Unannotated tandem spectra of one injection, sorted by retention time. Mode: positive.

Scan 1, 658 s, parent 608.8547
1. 129.989,16
2. 158.962,34
3. 174.940,16
4. 197.973,19
5. 200.950,75
6. 226.953,56
7. 238.166,19
8. 265.965,64
9. 268.945,23
10. 269.095,15
11. 335.145,17
12. 336.925,100
13. 404.909,62
14. 549.075,18

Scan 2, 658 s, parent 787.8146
1. 158.961,22
2. 200.970,24
3. 226.951,100
4. 249.163,17
5. 265.964,22
6. 294.937,17
7. 310.928,30
8. 362.926,41
9. 379.923,17
10. 430.910,18
11. 446.895,17
12. 669.918,16
13. 676.890,18
14. 731.503,39

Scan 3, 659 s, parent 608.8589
1. 121.027,15
2. 129.984,20
3. 158.966,25
4. 200.953,100
5. 226.950,69
6. 227.942,12
7. 243.948,14
8. 266.960,12
9. 310.926,16
10. 336.892,12
11. 336.921,16
12. 362.922,14
13. 366.893,12
14. 447.909,12

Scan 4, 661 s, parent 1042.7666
1. 226.954,62
2. 362.927,25
3. 430.915,29
4. 608.879,20
5. 634.863,29
6. 702.873,29
7. 703.858,25
8. 770.857,100
9. 771.843,41
10. 792.570,20
11. 828.941,20
12. 838.861,37
13. 839.826,21
14. 906.820,29

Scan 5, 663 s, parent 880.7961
1. 158.966,23
2. 226.950,100
3. 265.959,43
4. 294.948,22
5. 362.927,39
6. 430.918,39
7. 446.892,30
8. 469.918,25
9. 537.907,35
10. 540.897,20
11. 605.894,36
12. 608.874,25
13. 676.855,28
14. 744.860,24

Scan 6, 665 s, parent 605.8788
1. 132.984,11
2. 158.960,17
3. 197.974,10
4. 200.951,100
5. 201.000,13
6. 226.947,33
7. 265.960,23
8. 266.973,12
9. 268.964,11
10. 277.132,12
11. 299.905,12
12. 331.025,11
13. 375.269,11
14. 603.374,12

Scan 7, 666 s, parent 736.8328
1. 226.951,100
2. 294.939,8
3. 362.931,47
4. 400.932,9
5. 401.941,9
6. 430.910,24
7. 431.926,8
8. 438.960,9
9. 472.888,9
10. 499.925,8
11. 566.901,13
12. 605.462,9
13. 634.882,8
14. 702.867,17

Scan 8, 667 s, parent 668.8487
1. 159.966,21
2. 198.975,16
3. 226.952,97
4. 227.947,15
5. 242.923,15
6. 362.926,56
7. 393.290,15
8. 410.222,16
9. 430.913,100
10. 472.903,22
11. 498.901,23
12. 566.884,33
13. 599.493,18
14. 634.884,25

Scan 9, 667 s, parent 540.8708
1. 129.970,15
2. 129.986,19
3. 158.963,40
4. 198.980,11
5. 200.952,100
6. 201.964,12
7. 226.955,19
8. 239.083,13
9. 264.271,19
10. 265.959,11
11. 270.979,11
12. 356.186,11
13. 416.867,15
14. 538.421,12

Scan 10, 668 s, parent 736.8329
1. 158.964,53
2. 226.951,100
3. 286.912,17
4. 294.936,29
5. 362.929,50
6. 393.282,17
7. 430.916,42
8. 431.921,24
9. 461.893,17
10. 464.866,17
11. 566.880,36
12. 625.069,18
13. 634.885,25
14. 702.869,25

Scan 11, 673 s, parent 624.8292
1. 106.949,16
2. 129.986,16
3. 158.961,31
4. 179.142,17
5. 200.950,30
6. 216.923,34
7. 217.090,19
8. 226.949,100
9. 256.121,25
10. 282.876,18
11. 286.928,17
12. 349.173,17
13. 420.889,16
14. 472.892,16

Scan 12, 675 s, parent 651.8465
1. 158.963,25
2. 180.071,19
3. 226.952,100
4. 242.926,25
5. 265.963,15
6. 270.986,17
7. 336.930,32
8. 362.918,15
9. 394.878,17
10. 401.942,19
11. 404.912,14
12. 409.202,16
13. 430.907,18
14. 560.287,15

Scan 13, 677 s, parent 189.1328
1. 93.070,16
2. 115.054,20
3. 128.958,18
4. 134.095,100
5. 135.104,19
6. 148.122,27
7. 149.119,81
8. 150.119,17
9. 157.084,23
10. 159.096,20
11. 160.112,28
12. 173.105,17
13. 174.122,21
14. 175.119,21

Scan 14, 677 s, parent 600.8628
1. 158.967,11
2. 159.966,12
3. 226.951,100
4. 268.954,12
5. 294.942,16
6. 303.157,13
7. 335.141,12
8. 362.926,41
9. 430.911,47
10. 462.876,16
11. 463.205,13
12. 498.897,18
13. 502.976,13
14. 599.355,14

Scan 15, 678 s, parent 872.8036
1. 158.967,19
2. 226.951,100
3. 242.929,15
4. 265.963,16
5. 362.923,47
6. 430.914,62
7. 465.268,16
8. 498.890,23
9. 566.906,19
10. 608.898,17
11. 634.869,15
12. 702.860,23
13. 719.868,16
14. 869.839,14

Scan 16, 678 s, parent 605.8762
1. 129.989,58
2. 158.966,16
3. 162.102,14
4. 197.969,14
5. 200.951,100
6. 226.949,32
7. 230.057,15
8. 240.969,15
9. 260.947,14
10. 265.960,78
11. 285.924,14
12. 336.923,24
13. 413.253,15
14. 493.332,14

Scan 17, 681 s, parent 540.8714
1. 107.969,13
2. 129.988,42
3. 158.963,25
4. 161.016,10
5. 200.951,100
6. 226.952,17
7. 227.952,12
8. 243.942,12
9. 252.881,11
10. 265.956,21
11. 270.142,11
12. 270.983,11
13. 271.049,10
14. 336.926,22

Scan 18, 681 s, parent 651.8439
1. 95.126,15
2. 158.964,27
3. 200.951,31
4. 226.952,100
5. 243.941,46
6. 294.945,26
7. 310.925,17
8. 311.924,27
9. 352.897,15
10. 357.920,18
11. 381.003,18
12. 404.923,15
13. 470.941,17
14. 648.102,18

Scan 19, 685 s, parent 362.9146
1. 90.979,51
2. 158.911,10
3. 158.964,100
4. 176.978,9
5. 226.953,42
6. 228.952,8
7. 230.062,13
8. 232.060,14
9. 240.056,26
10. 241.062,12
11. 242.049,9
12. 243.053,12
13. 337.174,15
14. 361.176,13

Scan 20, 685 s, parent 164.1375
1. 93.053,10
2. 106.068,10
3. 107.074,21
4. 119.072,10
5. 120.079,43
6. 121.089,17
7. 122.061,10
8. 134.096,71
9. 135.103,100
10. 136.107,18
11. 138.049,11
12. 147.092,10
13. 148.111,43
14. 149.118,51

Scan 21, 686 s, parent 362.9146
1. 90.977,58
2. 124.086,17
3. 149.023,23
4. 158.964,100
5. 159.977,6
6. 226.954,30
7. 228.053,17
8. 230.058,29
9. 231.065,17
10. 232.054,15
11. 295.088,13

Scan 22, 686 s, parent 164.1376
1. 101.911,9
2. 106.067,10
3. 107.073,8
4. 120.081,21
5. 122.094,11
6. 134.048,8
7. 134.098,100
8. 135.104,90
9. 136.109,13
10. 137.083,9
11. 146.098,11
12. 147.100,8
13. 148.111,36
14. 149.119,40

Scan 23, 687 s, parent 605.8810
1. 129.988,48
2. 158.960,47
3. 197.975,14
4. 200.952,57
5. 226.953,73
6. 239.958,15
7. 242.930,14
8. 265.961,100
9. 268.945,18
10. 310.925,16
11. 329.231,15
12. 333.001,14
13. 336.923,14
14. 603.422,16

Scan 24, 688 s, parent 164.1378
1. 107.076,7
2. 117.072,6
3. 119.074,8
4. 120.081,32
5. 121.087,6
6. 134.098,64
7. 135.041,9
8. 135.105,100
9. 136.110,23
10. 146.100,6
11. 148.111,15
12. 149.119,32
13. 150.115,7
14. 162.131,9

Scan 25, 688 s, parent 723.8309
1. 90.978,18
2. 135.004,16
3. 158.967,22
4. 226.951,100
5. 243.949,18
6. 265.961,26
7. 273.140,17
8. 294.941,16
9. 336.929,20
10. 362.926,23
11. 365.269,16
12. 472.900,16
13. 540.882,18
14. 685.446,31

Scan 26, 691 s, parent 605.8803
1. 174.945,15
2. 190.917,13
3. 200.951,100
4. 226.948,62
5. 228.949,16
6. 265.963,68
7. 311.926,13
8. 347.257,13
9. 378.912,12
10. 401.094,13
11. 435.896,14
12. 547.429,15
13. 603.403,14
14. 603.547,15

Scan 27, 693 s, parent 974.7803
1. 158.960,11
2. 226.952,35
3. 362.930,14
4. 430.914,100
5. 431.918,20
6. 498.903,25
7. 499.914,12
8. 537.919,11
9. 566.888,25
10. 634.882,60
11. 702.859,23
12. 702.913,12
13. 704.891,14
14. 907.239,12

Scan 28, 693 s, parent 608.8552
1. 200.953,74
2. 226.952,38
3. 265.960,46
4. 336.931,100
5. 363.932,16
6. 365.178,17
7. 401.942,13
8. 404.915,62
9. 405.913,17
10. 421.346,16
11. 453.172,17
12. 472.910,27
13. 515.897,19
14. 566.903,14

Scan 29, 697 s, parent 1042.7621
1. 158.964,18
2. 226.953,68
3. 294.940,29
4. 362.926,28
5. 430.916,100
6. 498.893,64
7. 498.932,20
8. 499.907,18
9. 566.889,38
10. 634.872,59
11. 702.859,35
12. 770.837,20
13. 838.843,20
14. 839.846,17

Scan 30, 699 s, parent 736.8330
1. 158.964,57
2. 197.979,18
3. 226.952,100
4. 227.958,17
5. 228.961,24
6. 244.950,19
7. 265.961,24
8. 315.973,19
9. 362.930,42
10. 401.937,27
11. 430.914,99
12. 447.923,29
13. 566.886,29
14. 634.879,29

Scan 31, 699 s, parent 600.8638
1. 151.151,8
2. 158.966,23
3. 216.930,8
4. 226.952,100
5. 239.942,8
6. 270.973,8
7. 294.937,15
8. 326.902,8
9. 362.927,20
10. 430.917,18
11. 498.897,9
12. 500.922,10
13. 519.459,9
14. 566.910,12

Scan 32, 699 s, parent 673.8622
1. 129.990,22
2. 158.970,25
3. 200.951,53
4. 216.916,18
5. 226.947,51
6. 265.962,100
7. 294.933,40
8. 336.924,57
9. 362.918,25
10. 378.916,17
11. 393.302,28
12. 401.932,18
13. 539.854,21
14. 671.581,19

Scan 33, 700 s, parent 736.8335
1. 158.964,20
2. 220.046,14
3. 226.953,100
4. 227.950,12
5. 362.925,42
6. 381.292,12
7. 393.295,12
8. 430.916,35
9. 499.900,15
10. 566.893,33
11. 634.853,14
12. 634.889,17
13. 651.873,13
14. 702.866,20

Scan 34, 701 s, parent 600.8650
1. 90.978,16
2. 158.962,43
3. 226.953,100
4. 242.930,20
5. 243.947,24
6. 244.938,19
7. 249.158,15
8. 295.156,15
9. 362.930,34
10. 401.133,17
11. 420.885,17
12. 436.884,15
13. 458.846,18
14. 598.901,28

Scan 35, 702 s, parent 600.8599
1. 150.135,11
2. 158.964,14
3. 200.948,31
4. 226.951,100
5. 294.939,22
6. 321.202,13
7. 336.948,18
8. 337.928,13
9. 361.176,11
10. 362.929,33
11. 430.913,58
12. 498.901,20
13. 566.880,11
14. 573.850,13

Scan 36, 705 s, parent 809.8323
1. 150.127,100
2. 151.132,10
3. 158.964,15
4. 184.077,11
5. 200.946,15
6. 226.950,50
7. 265.957,16
8. 336.928,30
9. 362.929,20
10. 401.942,17
11. 404.909,11
12. 430.911,20
13. 469.927,11
14. 515.881,18

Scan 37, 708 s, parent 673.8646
1. 200.952,45
2. 226.952,41
3. 265.961,100
4. 268.962,16
5. 294.937,25
6. 336.930,34
7. 352.885,16
8. 362.930,17
9. 404.915,26
10. 407.964,17
11. 421.255,17
12. 446.885,22
13. 498.922,16
14. 504.850,17

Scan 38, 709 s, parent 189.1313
1. 61.927,18
2. 106.064,22
3. 115.060,14
4. 119.080,17
5. 133.109,17
6. 134.096,100
7. 135.098,16
8. 144.081,15
9. 146.080,16
10. 147.104,14
11. 149.118,65
12. 150.124,18
13. 173.111,15
14. 189.135,16

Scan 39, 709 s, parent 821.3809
1. 158.962,50
2. 197.976,25
3. 226.949,53
4. 265.961,30
5. 347.146,19
6. 362.926,19
7. 481.139,18
8. 675.518,22
9. 684.351,25
10. 685.435,100
11. 686.441,62
12. 687.436,36
13. 723.633,18
14. 759.526,24

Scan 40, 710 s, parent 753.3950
1. 158.964,26
2. 216.924,16
3. 226.954,20
4. 265.968,16
5. 294.939,10
6. 402.911,9
7. 422.870,9
8. 430.922,15
9. 685.433,100
10. 686.441,33
11. 710.373,17
12. 711.371,13
13. 712.370,15
14. 712.390,10

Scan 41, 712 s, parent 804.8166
1. 158.966,17
2. 226.952,100
3. 293.248,14
4. 294.945,14
5. 364.920,12
6. 430.917,53
7. 447.896,26
8. 498.899,12
9. 516.028,13
10. 566.892,27
11. 634.887,25
12. 702.858,20
13. 770.864,13
14. 771.912,12

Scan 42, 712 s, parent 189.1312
1. 92.048,13
2. 106.904,10
3. 108.903,13
4. 120.077,16
5. 131.076,14
6. 133.075,12
7. 134.096,100
8. 135.101,16
9. 147.105,15
10. 148.115,12
11. 149.120,64
12. 158.094,22
13. 159.102,12
14. 174.124,27

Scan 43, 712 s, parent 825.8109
1. 158.960,17
2. 226.951,100
3. 404.915,14
4. 430.908,27
5. 447.894,18
6. 498.892,22
7. 540.884,14
8. 556.852,27
9. 559.526,22
10. 566.901,23
11. 608.898,25
12. 686.447,25
13. 721.614,18
14. 744.843,28

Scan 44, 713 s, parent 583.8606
1. 107.965,18
2. 158.964,28
3. 175.965,24
4. 200.951,16
5. 226.952,100
6. 242.923,20
7. 243.944,65
8. 336.952,22
9. 381.127,16
10. 391.036,16
11. 430.902,18
12. 434.884,17
13. 555.329,20
14. 581.370,19

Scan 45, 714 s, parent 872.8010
1. 158.966,33
2. 226.951,100
3. 294.942,18
4. 362.926,30
5. 430.909,46
6. 498.906,23
7. 532.893,16
8. 600.857,16
9. 605.898,20
10. 618.909,15
11. 634.881,21
12. 702.863,17
13. 770.828,20
14. 838.839,15

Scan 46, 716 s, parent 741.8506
1. 158.960,22
2. 158.981,16
3. 200.951,28
4. 226.951,100
5. 265.963,32
6. 333.943,33
7. 336.927,66
8. 362.927,19
9. 404.917,27
10. 430.913,38
11. 440.968,15
12. 472.909,34
13. 498.900,18
14. 575.487,15

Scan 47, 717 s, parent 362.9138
1. 90.991,15
2. 123.041,13
3. 158.962,100
4. 159.966,11
5. 163.077,13
6. 189.087,12
7. 226.954,36
8. 228.136,11
9. 230.063,21
10. 232.058,11
11. 240.053,19
12. 242.049,22
13. 347.165,12
14. 361.187,10

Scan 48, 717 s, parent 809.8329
1. 150.127,100
2. 158.964,32
3. 197.980,22
4. 200.955,26
5. 226.949,43
6. 229.114,22
7. 265.958,39
8. 294.945,39
9. 362.927,35
10. 401.935,84
11. 404.913,43
12. 430.910,36
13. 472.899,30
14. 498.894,23

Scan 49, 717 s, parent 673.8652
1. 107.977,16
2. 129.991,19
3. 158.967,16
4. 197.978,18
5. 200.950,87
6. 226.950,71
7. 265.959,100
8. 268.931,17
9. 281.166,18
10. 333.940,17
11. 336.923,55
12. 362.925,26
13. 401.940,23
14. 404.924,24

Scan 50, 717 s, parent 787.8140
1. 158.964,14
2. 226.951,100
3. 242.926,18
4. 243.940,24
5. 249.156,14
6. 294.932,14
7. 312.012,14
8. 336.922,17
9. 362.931,16
10. 379.920,26
11. 447.897,23
12. 498.918,15
13. 540.902,18
14. 607.503,14

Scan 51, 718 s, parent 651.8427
1. 158.964,15
2. 200.955,22
3. 226.949,100
4. 243.945,22
5. 321.247,13
6. 336.912,13
7. 337.913,14
8. 362.921,33
9. 378.916,19
10. 379.919,15
11. 420.890,16
12. 423.131,13
13. 464.856,14
14. 543.289,13

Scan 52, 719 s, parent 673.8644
1. 197.974,19
2. 200.951,53
3. 226.949,43
4. 265.958,100
5. 286.904,14
6. 294.932,25
7. 336.921,41
8. 362.924,24
9. 423.915,14
10. 434.889,13
11. 447.298,14
12. 472.903,15
13. 504.877,13
14. 539.263,13

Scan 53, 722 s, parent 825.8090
1. 158.965,23
2. 226.953,100
3. 401.936,17
4. 430.916,47
5. 432.923,17
6. 472.900,17
7. 498.894,41
8. 499.908,17
9. 622.923,17
10. 676.220,16
11. 692.840,18
12. 767.765,16
13. 809.872,17
14. 812.797,16

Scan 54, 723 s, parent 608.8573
1. 129.985,12
2. 135.005,12
3. 197.081,11
4. 200.952,100
5. 216.915,11
6. 226.952,57
7. 242.922,13
8. 266.966,15
9. 269.935,13
10. 270.975,11
11. 335.058,13
12. 336.927,14
13. 337.924,11
14. 488.936,11

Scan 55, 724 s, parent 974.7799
1. 158.962,14
2. 226.949,100
3. 294.939,14
4. 362.923,50
5. 430.911,99
6. 431.918,20
7. 432.927,18
8. 498.899,92
9. 499.911,14
10. 566.889,91
11. 634.876,42
12. 702.856,62
13. 770.844,22
14. 834.651,12

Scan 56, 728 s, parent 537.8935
1. 129.988,72
2. 158.963,54
3. 197.973,42
4. 198.954,15
5. 200.955,100
6. 226.953,33
7. 243.937,18
8. 265.966,39
9. 266.012,19
10. 268.292,16
11. 287.947,15
12. 304.996,23
13. 310.937,23
14. 421.184,16

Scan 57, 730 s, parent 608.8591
1. 132.988,9
2. 135.006,12
3. 158.964,10
4. 200.952,100
5. 226.951,54
6. 265.965,12
7. 268.936,11
8. 268.969,9
9. 270.975,10
10. 294.943,10
11. 336.928,18
12. 341.093,12
13. 475.066,10
14. 541.891,9

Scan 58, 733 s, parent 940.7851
1. 226.951,100
2. 227.951,15
3. 228.954,14
4. 362.922,21
5. 430.916,30
6. 433.218,17
7. 498.907,15
8. 634.894,14
9. 702.857,17
10. 741.839,16
11. 831.038,15
12. 838.842,15
13. 842.315,15
14. 844.916,15

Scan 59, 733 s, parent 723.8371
1. 158.968,33
2. 200.962,18
3. 226.950,100
4. 265.960,29
5. 295.943,17
6. 336.927,17
7. 362.922,29
8. 363.921,16
9. 364.927,18
10. 430.919,42
11. 431.917,20
12. 472.896,18
13. 616.829,23
14. 702.861,25

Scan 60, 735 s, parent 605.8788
1. 129.989,53
2. 158.966,33
3. 195.014,18
4. 197.976,27
5. 200.951,100
6. 226.952,30
7. 227.955,24
8. 265.956,46
9. 293.152,20
10. 303.089,24
11. 336.923,24
12. 404.927,19
13. 540.349,20
14. 572.354,19

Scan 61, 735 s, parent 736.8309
1. 158.967,28
2. 226.951,100
3. 227.954,43
4. 294.940,31
5. 328.927,16
6. 362.929,63
7. 363.930,25
8. 418.913,17
9. 430.916,86
10. 498.901,81
11. 502.884,19
12. 524.346,17
13. 566.884,22
14. 634.878,43

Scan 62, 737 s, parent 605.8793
1. 129.987,30
2. 177.047,19
3. 200.951,98
4. 226.952,90
5. 239.961,16
6. 265.962,100
7. 294.938,21
8. 298.919,16
9. 302.106,19
10. 336.923,22
11. 378.915,19
12. 443.911,16
13. 446.897,15
14. 507.988,15

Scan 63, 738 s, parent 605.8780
1. 129.986,32
2. 158.965,31
3. 174.953,10
4. 197.979,20
5. 198.955,20
6. 200.950,100
7. 226.951,36
8. 240.062,12
9. 242.932,11
10. 265.962,32
11. 268.938,25
12. 298.924,10
13. 364.166,15
14. 376.938,11

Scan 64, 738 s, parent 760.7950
1. 151.131,21
2. 158.964,31
3. 200.944,20
4. 216.923,20
5. 226.951,100
6. 336.928,35
7. 348.226,22
8. 352.900,21
9. 362.926,61
10. 404.917,32
11. 413.278,20
12. 430.911,36
13. 461.105,23
14. 620.940,20

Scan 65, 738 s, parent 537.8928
1. 129.985,16
2. 134.020,15
3. 144.930,20
4. 158.960,28
5. 186.882,15
6. 198.962,15
7. 200.952,100
8. 226.949,24
9. 234.151,15
10. 265.953,23
11. 366.898,15
12. 447.271,17
13. 503.793,15
14. 535.395,17

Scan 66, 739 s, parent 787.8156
1. 158.966,29
2. 226.950,100
3. 242.923,22
4. 294.942,16
5. 378.287,17
6. 378.905,16
7. 405.924,18
8. 407.208,15
9. 556.857,16
10. 598.873,25
11. 634.853,16
12. 731.507,23
13. 736.830,17
14. 774.864,16

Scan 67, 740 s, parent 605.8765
1. 90.980,22
2. 107.966,18
3. 129.988,18
4. 158.967,39
5. 172.033,20
6. 174.949,24
7. 200.952,100
8. 226.951,62
9. 265.963,49
10. 266.963,17
11. 332.992,22
12. 334.978,17
13. 336.929,58
14. 399.132,20

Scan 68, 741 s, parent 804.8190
1. 158.963,19
2. 159.969,12
3. 226.951,100
4. 362.924,35
5. 393.909,11
6. 430.913,36
7. 431.927,13
8. 447.919,12
9. 498.901,17
10. 566.884,17
11. 634.885,33
12. 702.866,16
13. 770.852,11
14. 783.859,11

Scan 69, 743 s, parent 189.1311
1. 118.069,19
2. 132.076,13
3. 134.098,100
4. 135.099,31
5. 145.096,11
6. 146.102,10
7. 148.114,15
8. 149.120,40
9. 159.110,12
10. 160.109,12
11. 174.102,11
12. 174.126,11
13. 177.817,5

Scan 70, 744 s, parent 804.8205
1. 158.960,21
2. 200.951,20
3. 226.950,100
4. 239.120,24
5. 294.941,34
6. 362.924,40
7. 393.294,23
8. 430.916,41
9. 498.904,27
10. 566.886,50
11. 567.874,20
12. 702.863,42
13. 703.861,21
14. 770.852,40

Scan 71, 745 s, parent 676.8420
1. 158.960,19
2. 226.952,64
3. 265.964,31
4. 270.977,40
5. 333.962,22
6. 336.923,100
7. 375.305,19
8. 401.938,34
9. 404.909,33
10. 405.907,27
11. 430.913,29
12. 446.895,24
13. 469.923,27
14. 540.889,22

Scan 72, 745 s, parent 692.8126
1. 158.964,36
2. 200.952,31
3. 216.923,48
4. 217.109,19
5. 226.948,100
6. 267.117,19
7. 284.908,32
8. 336.925,27
9. 352.892,41
10. 362.937,20
11. 404.917,27
12. 430.912,24
13. 472.906,25
14. 544.904,21

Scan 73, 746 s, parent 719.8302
1. 226.949,100
2. 227.966,15
3. 242.918,28
4. 243.936,30
5. 244.921,15
6. 265.962,22
7. 310.920,21
8. 362.919,46
9. 366.894,15
10. 430.921,22
11. 469.928,23
12. 498.889,21
13. 634.876,17
14. 649.544,15

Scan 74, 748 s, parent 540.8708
1. 106.950,16
2. 123.040,14
3. 129.989,35
4. 132.989,17
5. 158.964,15
6. 159.965,14
7. 171.967,14
8. 197.976,28
9. 200.953,100
10. 265.957,35
11. 316.159,15
12. 320.067,18
13. 474.296,16
14. 501.401,15

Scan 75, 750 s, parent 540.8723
1. 106.950,9
2. 129.990,35
3. 135.000,15
4. 158.967,13
5. 159.050,11
6. 197.970,12
7. 200.955,100
8. 226.954,21
9. 227.955,12
10. 256.108,11
11. 265.966,10
12. 311.007,10
13. 392.255,10
14. 508.311,11

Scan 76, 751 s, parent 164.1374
1. 94.066,7
2. 108.068,8
3. 117.063,6
4. 118.065,10
5. 120.082,18
6. 121.085,7
7. 123.066,7
8. 132.069,6
9. 134.098,89
10. 135.107,100
11. 136.107,7
12. 146.100,6
13. 148.113,21
14. 149.120,33

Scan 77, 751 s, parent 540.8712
1. 129.991,25
2. 158.966,37
3. 159.972,14
4. 197.976,16
5. 200.953,100
6. 226.953,42
7. 265.966,29
8. 270.977,14
9. 278.146,15
10. 292.993,15
11. 310.922,19
12. 336.928,14
13. 381.136,14
14. 442.220,14

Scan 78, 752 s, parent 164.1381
1. 105.059,8
2. 106.071,8
3. 108.078,7
4. 119.073,8
5. 120.080,25
6. 121.052,8
7. 121.088,20
8. 133.082,7
9. 134.096,77
10. 135.104,100
11. 136.104,20
12. 146.101,8
13. 148.111,26
14. 149.118,25

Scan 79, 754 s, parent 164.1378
1. 102.932,6
2. 119.068,6
3. 120.080,12
4. 122.098,6
5. 133.077,5
6. 134.096,52
7. 135.105,100
8. 136.107,11
9. 137.165,5
10. 147.088,6
11. 148.111,18
12. 149.119,17
13. 150.119,5
14. 162.126,6

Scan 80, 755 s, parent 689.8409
1. 158.964,33
2. 226.951,100
3. 270.980,17
4. 311.150,19
5. 336.926,17
6. 352.897,30
7. 362.930,29
8. 401.946,19
9. 420.882,21
10. 430.916,41
11. 434.287,17
12. 488.875,19
13. 499.908,19
14. 608.879,17

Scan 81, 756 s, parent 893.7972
1. 189.134,19
2. 194.176,17
3. 200.954,17
4. 226.951,100
5. 265.965,16
6. 294.936,16
7. 362.929,24
8. 430.911,28
9. 441.295,17
10. 488.852,16
11. 556.861,39
12. 624.841,26
13. 692.837,25
14. 749.093,17

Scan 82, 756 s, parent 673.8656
1. 129.987,51
2. 158.966,44
3. 200.952,45
4. 226.949,100
5. 242.955,20
6. 264.931,23
7. 265.960,55
8. 333.958,21
9. 336.928,74
10. 354.963,19
11. 362.312,20
12. 376.082,20
13. 430.918,22
14. 541.423,24

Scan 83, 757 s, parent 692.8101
1. 200.956,31
2. 216.924,47
3. 218.049,16
4. 226.950,100
5. 239.934,16
6. 239.961,17
7. 254.936,18
8. 336.928,31
9. 352.900,45
10. 354.894,17
11. 362.924,16
12. 393.283,19
13. 404.917,25
14. 498.903,17

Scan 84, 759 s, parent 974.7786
1. 176.067,9
2. 200.953,9
3. 226.952,73
4. 294.938,13
5. 362.930,28
6. 422.887,9
7. 430.914,100
8. 431.919,16
9. 498.901,37
10. 566.891,58
11. 567.904,11
12. 634.877,27
13. 702.859,22
14. 703.876,11

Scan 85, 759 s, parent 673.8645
1. 129.987,16
2. 158.964,16
3. 197.974,18
4. 198.958,15
5. 200.955,53
6. 226.953,37
7. 242.924,15
8. 265.964,100
9. 267.991,21
10. 302.979,16
11. 336.926,37
12. 430.913,34
13. 541.909,16
14. 570.899,16

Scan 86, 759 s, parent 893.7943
1. 158.961,20
2. 198.953,19
3. 226.951,100
4. 362.922,16
5. 393.299,18
6. 430.922,24
7. 489.219,18
8. 489.886,18
9. 490.876,17
10. 498.907,16
11. 603.095,19
12. 605.904,20
13. 621.885,18
14. 624.844,18

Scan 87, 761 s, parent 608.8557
1. 158.965,37
2. 175.962,24
3. 200.955,67
4. 226.953,48
5. 270.977,24
6. 317.920,21
7. 333.956,30
8. 336.926,77
9. 337.930,31
10. 362.927,43
11. 401.940,28
12. 404.915,100
13. 602.844,21
14. 606.525,25

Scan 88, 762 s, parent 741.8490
1. 117.107,16
2. 200.953,50
3. 226.953,100
4. 265.963,40
5. 270.991,16
6. 294.932,18
7. 336.924,47
8. 352.909,16
9. 362.927,42
10. 378.921,17
11. 401.940,31
12. 402.949,16
13. 404.921,28
14. 540.902,20

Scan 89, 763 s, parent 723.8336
1. 129.988,28
2. 158.966,38
3. 197.083,19
4. 226.951,100
5. 336.939,16
6. 362.931,40
7. 413.273,16
8. 420.896,16
9. 430.921,49
10. 431.928,16
11. 472.901,16
12. 498.897,26
13. 608.871,17
14. 676.876,17

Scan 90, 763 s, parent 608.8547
1. 200.951,30
2. 226.952,25
3. 247.067,10
4. 265.966,35
5. 269.100,12
6. 270.982,28
7. 294.146,12
8. 294.937,11
9. 336.931,100
10. 362.933,20
11. 404.919,15
12. 446.882,11
13. 472.904,17
14. 540.898,11

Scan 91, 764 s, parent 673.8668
1. 175.036,18
2. 183.062,14
3. 197.979,23
4. 200.953,100
5. 215.068,16
6. 226.951,50
7. 265.964,77
8. 266.976,15
9. 336.926,34
10. 362.929,24
11. 404.922,25
12. 409.173,15
13. 434.371,15
14. 437.891,15

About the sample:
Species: Acropora yongei
Acquired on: maXis
Extract: 70% methanol
Method: C18 UPLC, positive ESI, maXis Q-TOF
Material: coral tissue extract
Project: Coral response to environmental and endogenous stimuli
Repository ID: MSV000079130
